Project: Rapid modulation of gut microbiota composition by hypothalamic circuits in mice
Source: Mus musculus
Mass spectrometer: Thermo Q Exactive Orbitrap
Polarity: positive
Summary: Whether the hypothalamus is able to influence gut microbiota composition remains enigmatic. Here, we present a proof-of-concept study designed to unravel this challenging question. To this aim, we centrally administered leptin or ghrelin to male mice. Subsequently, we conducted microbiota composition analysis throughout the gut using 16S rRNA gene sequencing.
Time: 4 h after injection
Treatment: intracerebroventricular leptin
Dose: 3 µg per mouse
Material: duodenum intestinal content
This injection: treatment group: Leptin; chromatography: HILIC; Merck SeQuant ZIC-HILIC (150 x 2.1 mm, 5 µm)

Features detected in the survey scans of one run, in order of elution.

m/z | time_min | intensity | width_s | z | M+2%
228.171 | 17.00 | 7.4e4 | 26 | - | -
171.113 | 17.00 | 6.8e4 | 32 | - | -
212.103 | 17.00 | 6.5e4 | 67 | - | -
425.337 | 17.00 | 6.1e4 | 36 | - | -
680.371 | 17.00 | 5.3e4 | 16 | - | -
406.294 | 17.00 | 4.7e4 | 23 | - | -
135.092 | 17.00 | 4.0e4 | 199 | - | -
122.084 | 17.06 | 1.1e6 | 23 | - | -
146.081 | 17.06 | 6.1e5 | 39 | - | -
177.102 | 17.06 | 2.9e5 | 80 | - | -
173.128 | 17.06 | 2.3e5 | 26 | - | -
363.223 | 17.06 | 1.7e5 | 13 | - | -
310.176 | 17.06 | 1.5e5 | 13 | - | -
103.123 | 17.06 | 1.4e5 | 19 | - | -
284.135 | 17.06 | 1.4e5 | 13 | - | -
103.087 | 17.06 | 1.3e5 | 292 | - | -
346.208 | 17.06 | 1.3e5 | 13 | - | -
139.095 | 17.06 | 1.1e5 | 64 | - | -
164.092 | 17.06 | 9.1e4 | 45 | - | -
650.382 | 17.06 | 6.2e4 | 19 | 2 | -
217.154 | 17.06 | 6.0e4 | 42 | - | -
246.181 | 17.11 | 1.8e6 | 16 | 1 | -
185.128 | 17.11 | 1.6e6 | 16 | 2 | -
128.071 | 17.11 | 1.2e6 | 39 | 1 | -
144.982 | 17.11 | 9.7e5 | 39 | - | -
369.249 | 17.11 | 5.8e5 | 16 | 1 | -
361.219 | 17.11 | 1.7e5 | 13 | - | -
114.099 | 17.11 | 1.1e5 | 96 | - | -
173.092 | 17.11 | 1.1e5 | 52 | - | -
110.060 | 17.11 | 1.1e5 | 193 | - | -
249.096 | 17.11 | 1.1e5 | 29 | - | -
202.155 | 17.11 | 7.0e4 | 411 | - | -
228.128 | 17.11 | 6.3e4 | 61 | - | -
245.186 | 17.11 | 4.2e4 | 42 | - | -
179.118 | 17.11 | 4.1e4 | 42 | - | -
172.133 | 17.11 | 4.0e4 | 93 | - | -
475.241 | 17.16 | 5.4e5 | 16 | 1 | -
205.155 | 17.16 | 4.6e5 | 16 | - | -
123.594 | 17.16 | 4.1e5 | 13 | - | -
290.182 | 17.16 | 3.0e5 | 16 | - | -
241.129 | 17.16 | 1.7e5 | 13 | - | -
135.088 | 17.16 | 8.4e4 | 38 | - | -
360.223 | 17.16 | 6.4e4 | 19 | - | -
137.051 | 17.16 | 4.0e4 | 29 | - | -
329.193 | 17.22 | 4.3e5 | 19 | - | -
257.124 | 17.22 | 3.7e5 | 16 | - | -
430.266 | 17.22 | 1.6e5 | 16 | - | -
260.197 | 17.27 | 5.0e5 | 16 | - | -
319.197 | 17.27 | 3.3e5 | 16 | - | -
187.144 | 17.27 | 2.2e5 | 16 | - | -
345.213 | 17.27 | 2.1e5 | 22 | - | -
177.061 | 17.27 | 1.2e5 | 13 | - | -
81.047 | 17.27 | 9.6e4 | 77 | - | -
114.035 | 17.27 | 7.7e4 | 38 | - | -
230.186 | 17.27 | 7.0e4 | 77 | - | -
115.087 | 17.32 | 6.6e5 | 48 | - | -
246.156 | 17.32 | 4.8e5 | 13 | - | -
315.202 | 17.32 | 3.9e5 | 22 | 1 | -
491.247 | 17.32 | 3.7e5 | 13 | - | -
244.165 | 17.32 | 2.8e5 | 13 | - | -
114.072 | 17.32 | 1.2e5 | 42 | - | -
337.184 | 17.32 | 5.6e4 | 16 | - | -
317.193 | 17.38 | 3.3e5 | 13 | - | -
338.182 | 17.38 | 2.6e5 | 16 | - | -
262.176 | 17.43 | 1.4e5 | 16 | - | -
428.784 | 17.48 | 9.7e4 | 16 | - | -
123.092 | 17.48 | 5.1e4 | 90 | - | -
183.965 | 17.48 | 4.8e4 | 99 | - | -
168.113 | 17.48 | 4.3e4 | 51 | - | -
359.203 | 17.48 | 4.2e4 | 16 | - | -
390.234 | 17.48 | 4.1e4 | 19 | - | -
116.090 | 17.48 | 4.0e4 | 61 | - | -
216.207 | 17.54 | 4.1e5 | 13 | - | -
310.176 | 17.54 | 2.5e5 | 16 | - | -
244.129 | 17.54 | 2.3e5 | 16 | - | -
83.080 | 17.54 | 1.6e5 | 138 | - | -
388.230 | 17.54 | 8.9e4 | 16 | - | -
298.151 | 17.54 | 5.7e4 | 16 | - | -
600.848 | 17.54 | 5.5e4 | 26 | - | -
348.070 | 17.54 | 4.8e4 | 77 | - | -
284.135 | 17.59 | 2.3e5 | 16 | - | -
227.114 | 17.59 | 1.2e5 | 16 | - | -
74.096 | 17.64 | 1.9e6 | 42 | - | -
218.150 | 17.64 | 3.7e5 | 13 | - | -
301.187 | 17.64 | 2.7e5 | 16 | - | -
243.108 | 17.64 | 2.4e5 | 16 | - | -
144.618 | 17.64 | 9.1e4 | 13 | - | -
417.155 | 17.64 | 6.8e4 | 13 | - | -
94.062 | 17.70 | 1.5e6 | 13 | - | -
213.098 | 17.70 | 1.5e6 | 13 | - | -
86.096 | 17.70 | 1.5e6 | 13 | - | -
72.081 | 17.70 | 1.4e6 | 13 | - | -
156.072 | 17.70 | 1.1e6 | 13 | - | -
144.982 | 17.70 | 9.8e5 | 35 | - | -
79.990 | 17.70 | 7.4e5 | 32 | - | -
227.125 | 17.70 | 7.1e5 | 122 | - | -
176.113 | 17.70 | 6.5e5 | 19 | - | -
70.065 | 17.70 | 5.3e5 | 16 | - | -
131.081 | 17.70 | 5.0e5 | 13 | - | -
270.119 | 17.70 | 4.5e5 | 16 | - | -
87.044 | 17.70 | 4.0e5 | 13 | - | -
125.076 | 17.70 | 3.7e5 | 19 | - | -
91.052 | 17.70 | 3.1e5 | 13 | - | -
79.043 | 17.70 | 3.1e5 | 13 | - | -
114.062 | 17.70 | 3.0e5 | 154 | - | -
133.032 | 17.70 | 2.8e5 | 16 | - | -
117.066 | 17.70 | 2.8e5 | 13 | - | -
138.116 | 17.70 | 2.7e5 | 19 | - | -
288.228 | 17.70 | 2.4e5 | 16 | - | -
77.043 | 17.70 | 2.3e5 | 13 | - | -
162.076 | 17.70 | 2.1e5 | 19 | - | -
152.054 | 17.70 | 2.1e5 | 13 | - | -
275.171 | 17.70 | 1.8e5 | 13 | - | -
235.080 | 17.70 | 1.4e5 | 13 | - | -
213.639 | 17.70 | 1.4e5 | 16 | - | -
292.101 | 17.70 | 1.3e5 | 16 | - | -
129.105 | 17.70 | 1.1e5 | 19 | - | -
336.244 | 17.70 | 1.1e5 | 16 | - | -
77.091 | 17.70 | 1.0e5 | 16 | - | -
180.087 | 17.70 | 9.9e4 | 19 | - | -
169.097 | 17.70 | 9.2e4 | 196 | - | -
269.107 | 17.70 | 8.3e4 | 64 | - | -
74.071 | 17.70 | 7.8e4 | 48 | - | -
250.122 | 17.70 | 7.8e4 | 13 | - | -
278.128 | 17.70 | 6.1e4 | 32 | - | -
152.107 | 17.70 | 5.7e4 | 517 | - | -
601.349 | 17.70 | 4.8e4 | 32 | - | -
92.037 | 17.70 | 4.6e4 | 29 | - | -
228.170 | 17.70 | 4.4e4 | 19 | - | -
175.086 | 17.70 | 4.1e4 | 39 | - | -
289.187 | 17.75 | 3.9e5 | 13 | - | -
114.063 | 17.75 | 2.9e5 | 39 | - | -
160.076 | 17.75 | 1.9e5 | 80 | - | -
333.187 | 17.75 | 8.6e4 | 13 | - | -
358.208 | 17.75 | 7.3e4 | 13 | - | -
142.939 | 17.75 | 6.5e4 | 64 | - | -
145.097 | 17.75 | 4.0e4 | 161 | - | -
74.060 | 17.80 | 1.8e6 | 161 | - | -
75.057 | 17.80 | 7.7e4 | 48 | - | -
138.103 | 17.80 | 5.1e4 | 29 | - | -
331.197 | 17.86 | 9.4e4 | 13 | - | -
303.177 | 17.86 | 6.5e4 | 35 | - | -
246.156 | 17.91 | 1.7e6 | 13 | - | -
167.118 | 17.91 | 2.6e5 | 19 | - | -
332.192 | 17.91 | 1.2e5 | 13 | - | -
173.165 | 17.96 | 3.4e5 | 13 | - | -
302.243 | 18.02 | 1.5e5 | 16 | - | -
319.197 | 18.02 | 1.4e5 | 13 | - | -
144.982 | 18.07 | 9.9e5 | 26 | - | -
88.112 | 18.07 | 8.5e5 | 225 | - | -
275.171 | 18.07 | 2.5e5 | 16 | - | -
287.244 | 18.07 | 2.5e5 | 13 | - | -
105.070 | 18.07 | 9.9e4 | 23 | - | -
170.165 | 18.13 | 9.5e5 | 16 | 1 | -
291.185 | 18.13 | 7.3e5 | 16 | - | -
232.140 | 18.13 | 4.9e5 | 13 | - | -
125.071 | 18.13 | 3.5e5 | 215 | - | -
118.066 | 18.13 | 2.6e5 | 13 | - | -
349.208 | 18.13 | 2.3e5 | 13 | - | -
298.148 | 18.13 | 1.6e5 | 16 | - | -
123.100 | 18.13 | 7.8e4 | 74 | - | -
345.213 | 18.13 | 6.9e4 | 29 | - | -
121.076 | 18.13 | 5.4e4 | 32 | - | -
114.128 | 18.13 | 5.0e4 | 58 | - | -
136.043 | 18.13 | 4.3e4 | 61 | - | -
244.202 | 18.13 | 4.1e4 | 19 | - | -
202.191 | 18.18 | 8.0e5 | 16 | - | -
199.143 | 18.18 | 2.8e5 | 13 | - | -
305.182 | 18.18 | 2.2e5 | 16 | - | -
190.132 | 18.18 | 8.0e4 | 13 | - | -
172.108 | 18.18 | 6.4e4 | 19 | - | -
218.150 | 18.29 | 1.3e6 | 13 | 1 | -
240.132 | 18.29 | 1.8e5 | 13 | - | -
347.203 | 18.29 | 4.9e4 | 16 | - | -
289.161 | 18.34 | 1.5e5 | 16 | - | -
185.165 | 18.34 | 6.4e4 | 16 | - | -
83.040 | 18.39 | 1.4e5 | 93 | - | -
105.070 | 18.39 | 1.1e5 | 103 | - | -
215.655 | 18.39 | 8.5e4 | 19 | - | -
291.185 | 18.45 | 8.7e5 | 13 | 1 | -
270.142 | 18.45 | 3.4e5 | 13 | - | -
303.177 | 18.45 | 1.4e5 | 16 | - | -
572.242 | 18.45 | 1.2e5 | 16 | - | -
292.124 | 18.45 | 6.6e4 | 13 | - | -
363.198 | 18.45 | 4.6e4 | 13 | - | -
204.134 | 18.50 | 5.9e5 | 16 | - | -
144.102 | 18.50 | 3.8e5 | 22 | - | -
139.098 | 18.50 | 2.2e5 | 19 | - | -
122.071 | 18.50 | 4.5e4 | 45 | - | -
118.066 | 18.55 | 1.7e5 | 13 | - | -
140.071 | 18.55 | 6.2e4 | 473 | - | -
115.073 | 18.55 | 3.9e4 | 77 | - | -
262.151 | 18.61 | 1.0e6 | 13 | - | -
246.156 | 18.61 | 4.5e5 | 13 | - | -
226.155 | 18.61 | 6.8e4 | 87 | - | -
137.065 | 18.61 | 6.1e4 | 222 | - | -
314.145 | 18.61 | 5.1e4 | 19 | - | -
245.186 | 18.61 | 4.4e4 | 74 | - | -
192.077 | 18.61 | 4.4e4 | 128 | - | -
159.149 | 18.61 | 4.2e4 | 13 | - | -
